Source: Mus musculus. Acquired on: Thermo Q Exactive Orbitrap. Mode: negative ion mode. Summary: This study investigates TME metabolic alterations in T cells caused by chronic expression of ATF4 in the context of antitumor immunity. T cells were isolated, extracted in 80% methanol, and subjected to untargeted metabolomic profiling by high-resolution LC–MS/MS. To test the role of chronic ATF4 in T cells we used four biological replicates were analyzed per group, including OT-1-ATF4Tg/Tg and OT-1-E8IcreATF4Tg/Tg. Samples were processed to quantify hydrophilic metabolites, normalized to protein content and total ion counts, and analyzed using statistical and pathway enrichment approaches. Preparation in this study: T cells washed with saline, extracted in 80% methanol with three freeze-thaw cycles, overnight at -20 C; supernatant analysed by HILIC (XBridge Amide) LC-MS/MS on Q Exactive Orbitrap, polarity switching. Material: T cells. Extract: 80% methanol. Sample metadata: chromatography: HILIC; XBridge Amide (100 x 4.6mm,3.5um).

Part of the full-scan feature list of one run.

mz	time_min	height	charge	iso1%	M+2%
259.8161	6.17	2.1e5	-	-	-
118.9694	6.17	9.6e4	-	-	-
250.1162	6.17	6.2e4	-	-	-
195.0873	6.17	5.5e4	-	-	-
158.8467	6.17	5.2e4	-	-	-
184.8315	6.17	5.0e4	-	-	-
170.8332	6.17	4.7e4	-	-	-
188.0928	6.17	4.3e4	-	-	-
130.0667	6.17	4.1e4	-	-	-
184.0615	6.17	3.3e4	-	-	-
61.0204	6.17	3.2e4	-	-	-
116.9725	6.20	3.2e5	-	-	-
134.9434	6.20	1.5e5	-	-	-
116.0674	6.20	1.5e5	-	-	-
121.0389	6.20	8.1e4	-	-	-
130.0984	6.20	7.5e4	-	-	-
182.8344	6.20	5.7e4	-	-	-
220.9708	6.20	5.5e4	-	-	-
168.8576	6.20	5.0e4	-	-	-
116.0792	6.20	3.7e4	-	-	-
213.0878	6.20	3.1e4	-	-	-
208.9345	6.23	1.4e5	-	-	-
129.9332	6.23	1.3e5	-	-	-
210.9310	6.23	6.3e4	-	-	-
152.0023	6.23	5.5e4	-	-	-
192.9583	6.23	3.6e4	-	-	-
89.0334	6.26	6.6e4	-	-	-
115.9417	6.26	4.2e4	-	-	-
164.8360	6.29	2.2e5	-	-	-
121.0355	6.29	4.0e4	-	-	-
88.9361	6.31	1.9e5	-	-	-
128.8923	6.31	1.2e5	-	-	-
132.0940	6.31	8.9e4	-	-	-
115.9399	6.31	8.1e4	-	-	-
136.0074	6.31	4.3e4	-	-	-
89.0356	6.34	5.7e4	-	-	-
125.0438	6.34	2.8e4	-	-	-
182.0571	6.34	2.7e4	-	-	-
243.0621	6.37	3.5e4	-	-	-
137.0437	6.37	2.8e4	-	-	-
130.0830	6.40	3.1e5	-	-	-
89.0025	6.40	1.6e5	-	-	-
130.0709	6.40	8.9e4	-	-	-
121.0390	6.40	7.6e4	-	-	-
146.8668	6.40	5.9e4	-	-	-
144.8786	6.40	4.2e4	-	-	-
144.8696	6.43	5.5e4	-	-	-
116.0435	6.43	3.9e4	-	-	-
218.9023	6.43	2.7e4	-	-	-
252.9413	6.48	2.9e4	-	-	-
89.0274	6.54	3.1e5	-	-	-
89.0475	6.54	1.6e5	-	-	-
129.0607	6.54	7.7e4	-	-	-
130.0711	6.54	4.7e4	-	-	-
307.9736	6.60	3.6e4	-	-	-
166.0180	6.60	3.3e4	-	-	-
518.6546	6.60	3.3e4	-	-	-
128.0303	6.63	1.9e5	-	-	-
128.0290	6.66	8.4e4	-	-	-
89.0344	6.66	7.2e4	-	-	-
129.0598	6.66	7.0e4	-	-	-
214.9083	6.66	4.9e4	-	-	-
156.0433	6.66	4.1e4	-	-	-
338.9493	6.66	4.1e4	-	-	-
129.0952	6.66	3.2e4	-	-	-
89.0470	6.68	1.6e5	-	-	-
185.0222	6.68	5.1e4	-	-	-
201.9674	6.68	3.2e4	-	-	-
200.9315	6.68	3.2e4	-	-	-
144.8788	6.68	2.8e4	-	-	-
129.0193	6.71	1.5e5	-	-	-
228.1241	6.71	8.7e4	-	-	-
730.0047	6.71	6.6e4	-	-	-
410.6513	6.71	6.6e4	-	-	-
496.3275	6.71	5.9e4	-	-	-
291.2094	6.71	5.7e4	-	-	-
543.4915	6.71	4.7e4	-	-	-
152.0353	6.71	4.1e4	-	-	-
167.0672	6.71	3.7e4	-	-	-
76.0122	6.71	3.1e4	-	-	-
659.3348	6.71	3.0e4	-	-	-
128.0301	6.74	2.5e5	-	-	-
152.0486	6.74	1.1e5	-	-	-
551.9924	6.74	8.3e4	-	-	-
783.0100	6.74	6.0e4	-	-	-
285.0898	6.74	5.9e4	-	-	-
128.0513	6.74	4.4e4	-	-	-
413.9804	6.74	4.4e4	-	-	-
386.4803	6.74	4.0e4	-	-	-
433.4926	6.74	3.7e4	-	-	-
480.6563	6.77	6.8e4	-	-	-
275.4806	6.77	5.0e4	-	-	-
570.9926	6.77	3.9e4	-	-	-
358.9799	6.80	1.9e5	-	-	-
127.0168	6.80	1.8e5	-	-	-
517.9891	6.80	1.7e5	-	-	-
410.9844	6.80	1.3e5	-	-	-
466.9835	6.80	1.1e5	-	-	-
465.9845	6.80	1.0e5	-	-	-
302.9809	6.80	1.0e5	-	-	-
126.0044	6.80	1.0e5	-	-	-
513.9950	6.80	8.5e4	-	-	-
516.6574	6.80	7.4e4	3	141	-
514.9933	6.80	6.8e4	-	-	-
445.9874	6.80	6.6e4	-	-	-
542.4930	6.80	6.4e4	-	-	-
276.4791	6.80	6.3e4	-	-	-
553.9919	6.80	6.2e4	-	-	-
405.9922	6.80	5.9e4	-	-	-
156.0302	6.80	5.7e4	-	-	-
408.6550	6.80	5.4e4	-	-	-
180.9466	6.80	5.2e4	-	-	-
231.9523	6.80	5.2e4	-	-	-
462.3224	6.80	5.2e4	-	-	-
359.9785	6.80	4.9e4	-	-	-
304.9778	6.80	4.3e4	-	-	-
479.9909	6.80	4.1e4	-	-	-
242.1397	6.80	4.1e4	-	-	-
219.0540	6.80	3.6e4	-	-	-
196.9729	6.80	3.4e4	-	-	-
463.9873	6.82	2.7e5	-	-	-
407.9889	6.82	2.2e5	-	-	-
383.4847	6.82	1.7e5	-	-	-
384.4826	6.82	1.5e5	-	-	-
168.0611	6.82	1.4e5	-	-	-
411.9830	6.82	1.4e5	1	31	-
427.6536	6.82	1.2e5	-	-	-
694.0048	6.82	1.1e5	-	-	-
500.9869	6.82	1.1e5	-	-	-
428.9853	6.82	1.0e5	-	-	-
225.1243	6.82	9.1e4	-	-	-
552.6585	6.82	8.0e4	-	-	-
696.6682	6.82	7.0e4	-	-	-
837.0143	6.82	6.5e4	3	111	-
481.3218	6.82	6.0e4	-	-	-
202.0455	6.82	5.9e4	-	-	-
765.3433	6.82	5.2e4	-	-	-
302.0660	6.82	4.8e4	-	-	-
360.9768	6.82	4.6e4	-	-	-
406.9908	6.82	4.6e4	-	-	-
604.9952	6.82	3.5e4	-	-	-
170.0238	6.82	2.9e4	-	-	-
166.0640	6.85	4.2e5	-	-	-
498.3242	6.85	2.6e5	-	-	-
461.9905	6.85	2.4e5	-	-	-
382.4861	6.85	1.9e5	-	-	-
500.3214	6.85	1.8e5	-	-	-
515.9921	6.85	1.7e5	-	-	-
408.9875	6.85	1.4e5	3	54	-
695.3365	6.85	1.1e5	-	-	-
694.6716	6.85	1.1e5	-	-	-
838.0134	6.85	9.7e4	1	53	55
385.4814	6.85	9.5e4	-	-	-
167.0122	6.85	9.4e4	-	-	-
696.0017	6.85	9.1e4	-	-	-
434.4906	6.85	8.7e4	-	-	-
519.9864	6.85	7.2e4	-	-	-
128.0464	6.85	5.2e4	-	-	-
112.9825	6.85	5.0e4	-	-	-
569.9940	6.85	4.8e4	-	-	-
595.4979	6.85	4.5e4	-	-	-
107.0502	6.85	4.4e4	-	-	-
835.3481	6.85	4.1e4	-	-	-
784.3427	6.85	4.0e4	-	-	-
235.0854	6.85	3.3e4	-	-	-
112.9992	6.88	5.0e5	-	-	-
167.0482	6.88	3.9e5	-	-	-
194.0589	6.88	3.4e5	-	-	-
357.9813	6.88	2.5e5	-	-	-
490.4889	6.88	2.1e5	-	-	-
437.4861	6.88	1.4e5	-	-	-
428.3192	6.88	1.3e5	-	-	-
110.9854	6.88	1.2e5	-	-	-
178.9496	6.88	1.1e5	-	-	-
426.9883	6.88	9.8e4	-	-	-
426.3223	6.88	9.1e4	-	-	-
176.9525	6.88	8.6e4	-	-	-
459.9933	6.88	8.1e4	-	-	-
326.4873	6.88	7.8e4	-	-	-
515.3262	6.88	7.6e4	-	-	-
446.6529	6.88	7.5e4	-	-	-
129.0139	6.88	7.4e4	-	-	-
103.0036	6.88	6.9e4	-	-	-
263.0803	6.88	6.6e4	-	-	-
693.3393	6.88	6.5e4	-	-	-
166.0275	6.88	6.4e4	-	-	-
692.6739	6.88	6.3e4	-	-	-
766.0104	6.88	5.5e4	-	-	-
550.6616	6.88	5.5e4	-	-	-
215.0327	6.88	5.5e4	-	-	-
203.0295	6.88	4.8e4	-	-	-
623.9983	6.88	4.7e4	-	-	-
568.9963	6.88	4.6e4	-	-	-
154.0454	6.88	4.3e4	-	-	-
237.1009	6.88	4.2e4	-	-	-
605.6629	6.88	4.0e4	-	-	-
150.0274	6.88	3.9e4	-	-	-
233.0695	6.88	3.8e4	-	-	-
188.0354	6.88	3.3e4	-	-	-
356.9830	6.91	4.9e5	-	-	-
355.9844	6.91	4.6e5	-	-	-
462.9891	6.91	4.6e5	-	-	-
354.9860	6.91	4.4e5	-	-	-
250.9763	6.91	4.2e5	-	-	-
163.0401	6.91	4.2e5	-	-	-
128.0313	6.91	3.9e5	-	-	-
246.9821	6.91	3.7e5	-	-	-
331.4798	6.91	3.5e5	-	-	-
460.9920	6.91	3.5e5	-	-	-
464.9862	6.91	3.5e5	-	-	-
199.9702	6.91	3.3e5	-	-	-
409.9861	6.91	3.3e5	-	-	-
327.4857	6.91	3.2e5	-	-	-
91.9669	6.91	3.0e5	-	-	-
498.9900	6.91	3.0e5	-	-	-
499.6557	6.91	2.9e5	-	-	-
184.0381	6.91	2.6e5	-	-	-
299.9855	6.91	2.5e5	-	-	-
208.0746	6.91	2.4e5	-	-	-
489.4904	6.91	2.3e5	-	-	-
127.9435	6.91	2.2e5	-	-	-
305.9766	6.91	2.0e5	-	-	-
353.9874	6.91	1.9e5	-	-	-
332.4780	6.91	1.9e5	-	-	-
491.4879	6.91	1.9e5	-	-	-
110.9168	6.91	1.9e5	-	-	-
488.4919	6.91	1.8e5	-	-	-
497.6584	6.91	1.8e5	-	-	-
435.4887	6.91	1.7e5	-	-	-
496.9930	6.91	1.6e5	-	-	-
381.4870	6.91	1.5e5	-	-	-
127.8832	6.91	1.5e5	-	-	-
436.4875	6.91	1.4e5	-	-	-
201.0322	6.91	1.3e5	-	-	-
88.9359	6.91	1.2e5	-	-	-
352.9889	6.91	1.2e5	-	-	-
252.9733	6.91	1.2e5	-	-	-
197.0222	6.91	1.2e5	-	-	-
445.3209	6.91	1.1e5	-	-	-
146.9670	6.91	1.1e5	-	-	-
492.4863	6.91	1.0e5	-	-	-
229.0484	6.91	1.0e5	-	-	-
551.3277	6.91	9.9e4	-	-	-
128.0432	6.91	9.4e4	-	-	-
517.3233	6.91	9.4e4	-	-	-
438.4844	6.91	9.0e4	-	-	-
186.0353	6.91	8.8e4	-	-	-
184.0204	6.91	8.7e4	-	-	-
553.3237	6.91	8.7e4	-	-	-
178.0278	6.91	8.3e4	-	-	-
487.4937	6.91	8.2e4	-	-	-
836.0138	6.91	8.0e4	-	-	-
501.6525	6.91	7.7e4	-	-	-
210.0716	6.91	6.9e4	-	-	-
165.0325	6.91	6.8e4	-	-	-
836.6818	6.91	6.4e4	-	-	-
333.4771	6.91	6.2e4	-	-	-
295.0855	6.91	6.0e4	-	-	-
117.0387	6.91	6.0e4	-	-	-
380.4887	6.91	5.9e4	-	-	-
307.9738	6.91	5.7e4	-	-	-
152.9959	6.91	5.6e4	-	-	-
596.4969	6.91	5.6e4	-	-	-
103.0230	6.91	5.3e4	-	-	-
213.0170	6.91	5.2e4	-	-	-
439.4827	6.91	5.0e4	-	-	-
199.0192	6.91	4.9e4	-	-	-
223.0854	6.91	4.4e4	-	-	-
598.4937	6.91	4.0e4	-	-	-
146.9968	6.91	3.9e4	-	-	-
186.0175	6.91	3.1e4	-	-	-
112.9856	6.94	4.6e5	-	-	-
128.0402	6.94	3.8e5	-	-	-
200.0481	6.94	2.3e5	-	-	-
129.0193	6.94	2.1e5	-	-	-
128.0743	6.94	1.8e5	-	-	-
185.0045	6.94	1.6e5	-	-	-
198.0538	6.94	1.5e5	-	-	-
127.9974	6.94	1.4e5	-	-	-
169.0451	6.94	1.2e5	-	-	-
196.0559	6.94	1.1e5	-	-	-
180.0434	6.94	9.6e4	-	-	-
152.0119	6.94	9.0e4	-	-	-
288.7781	6.94	8.5e4	-	-	-
132.0301	6.94	8.2e4	-	-	-
128.0517	6.94	8.2e4	-	-	-
171.0411	6.94	7.9e4	-	-	-
261.0646	6.94	7.6e4	-	-	-
277.0959	6.94	6.9e4	-	-	-
137.9964	6.94	6.7e4	-	-	-
300.9835	6.94	6.3e4	-	-	-
181.0506	6.94	6.1e4	-	-	-
279.0390	6.94	5.9e4	-	-	-
179.0117	6.94	5.5e4	-	-	-
216.9053	6.94	5.3e4	-	-	-
269.0809	6.94	5.3e4	-	-	-
235.0490	6.94	4.1e4	-	-	-
161.0819	6.94	4.1e4	-	-	-
151.0400	6.96	4.9e5	-	-	-
128.0305	6.96	3.7e5	-	-	-
128.0392	6.96	3.2e5	-	-	-
225.0879	6.96	2.7e5	-	-	-
115.0036	6.96	2.3e5	-	-	-
135.0121	6.96	2.2e5	-	-	-
206.0821	6.96	1.9e5	-	-	-
199.0723	6.96	1.6e5	-	-	-
241.1192	6.96	1.5e5	-	-	-
158.0459	6.96	1.3e5	-	-	-
164.0353	6.96	1.3e5	-	-	-
263.1167	6.96	9.7e4	-	-	-
211.0722	6.96	8.4e4	-	-	-
133.0141	6.96	7.4e4	-	-	-
172.0615	6.96	6.9e4	-	-	-
88.0043	6.99	4.5e5	-	-	-
112.8959	6.99	1.5e5	-	-	-
157.0366	6.99	1.5e5	-	-	-
128.0755	6.99	1.3e5	-	-	-
162.0560	6.99	9.7e4	-	-	-
255.1349	6.99	6.5e4	-	-	-
214.1085	6.99	5.0e4	-	-	-
261.1244	6.99	3.7e4	-	-	-
92.0346	7.02	4.0e5	-	-	-
200.0927	7.02	2.0e5	-	-	-
127.9961	7.02	1.9e5	-	-	-
127.0168	7.02	1.4e5	-	-	-
130.9572	7.02	1.4e5	-	-	-
159.0774	7.02	1.3e5	-	-	-
173.0931	7.02	1.2e5	-	-	-
99.0087	7.02	1.0e5	-	-	-
176.0387	7.02	9.1e4	-	-	-
129.0508	7.02	8.9e4	-	-	-
208.9344	7.02	7.8e4	-	-	-
185.0568	7.02	6.8e4	-	-	-
128.0447	7.02	6.0e4	-	-	-
154.0874	7.02	4.3e4	-	-	-
147.0663	7.05	4.2e5	-	-	-
139.9844	7.05	3.8e5	-	-	-
132.0123	7.05	3.6e5	-	-	-
130.0821	7.05	2.9e5	-	-	-
192.0666	7.05	2.8e5	-	-	-
187.1088	7.05	2.5e5	-	-	-
227.1036	7.05	2.4e5	-	-	-
201.1244	7.05	2.3e5	-	-	-
249.1131	7.05	1.7e5	-	-	-
186.0772	7.05	1.6e5	-	-	-
147.0122	7.05	1.0e5	-	-	-
229.1555	7.05	8.9e4	-	-	-
176.0465	7.05	7.7e4	-	-	-
162.0308	7.05	7.3e4	-	-	-
154.0509	7.05	7.3e4	-	-	-
153.0304	7.05	7.2e4	-	-	-
151.0262	7.05	6.3e4	-	-	-
174.0772	7.05	6.1e4	-	-	-
170.0459	7.05	5.7e4	-	-	-
195.1137	7.05	5.6e4	-	-	-
146.0247	7.05	4.8e4	-	-	-
136.0152	7.05	3.5e4	-	-	-
162.8390	7.08	2.6e5	-	-	-
160.8419	7.08	2.3e5	-	-	-
130.8891	7.08	1.1e5	-	-	-
181.0717	7.08	1.0e5	-	-	-
135.0298	7.08	8.5e4	-	-	-
184.8316	7.08	7.4e4	-	-	-
94.9251	7.10	3.2e5	-	-	-
145.0698	7.10	1.1e5	-	-	-
182.8344	7.10	8.8e4	-	-	-
166.8604	7.10	6.2e4	-	-	-
188.0563	7.10	4.4e4	-	-	-
326.1103	7.10	3.6e4	-	-	-
164.9540	7.13	3.8e5	-	-	-
227.1400	7.13	3.3e5	1	16	-
148.9799	7.13	2.4e5	-	-	-
128.1875	7.13	2.3e5	-	-	-
71.0138	7.13	2.1e5	-	-	-
145.0981	7.13	2.0e5	-	-	-
221.1029	7.13	1.6e5	-	-	-
307.1120	7.13	1.5e5	-	-	-
149.0455	7.13	1.2e5	-	-	-
127.8831	7.13	1.0e5	-	-	-
219.0873	7.13	8.6e4	-	-	-
190.0719	7.13	7.9e4	-	-	-
195.0774	7.13	6.9e4	-	-	-
131.0461	7.13	6.7e4	-	-	-
220.1188	7.13	6.1e4	-	-	-
168.8576	7.13	5.4e4	-	-	-
218.0668	7.16	4.9e5	-	-	-
155.0096	7.16	2.7e5	-	-	-
129.0193	7.16	2.3e5	-	-	-
135.0269	7.16	1.4e5	-	-	-
132.9001	7.16	1.1e5	-	-	-
316.7227	7.16	8.0e4	-	-	-
88.3350	7.16	7.6e4	-	-	-
242.7894	7.16	7.4e4	-	-	-
188.0927	7.16	7.4e4	-	-	-
152.0434	7.16	7.0e4	-	-	-
175.0010	7.16	6.8e4	-	-	-
146.0538	7.16	5.8e4	-	-	-
78.9861	7.16	5.2e4	-	-	-
247.0136	7.16	5.2e4	-	-	-
170.0822	7.16	4.5e4	-	-	-
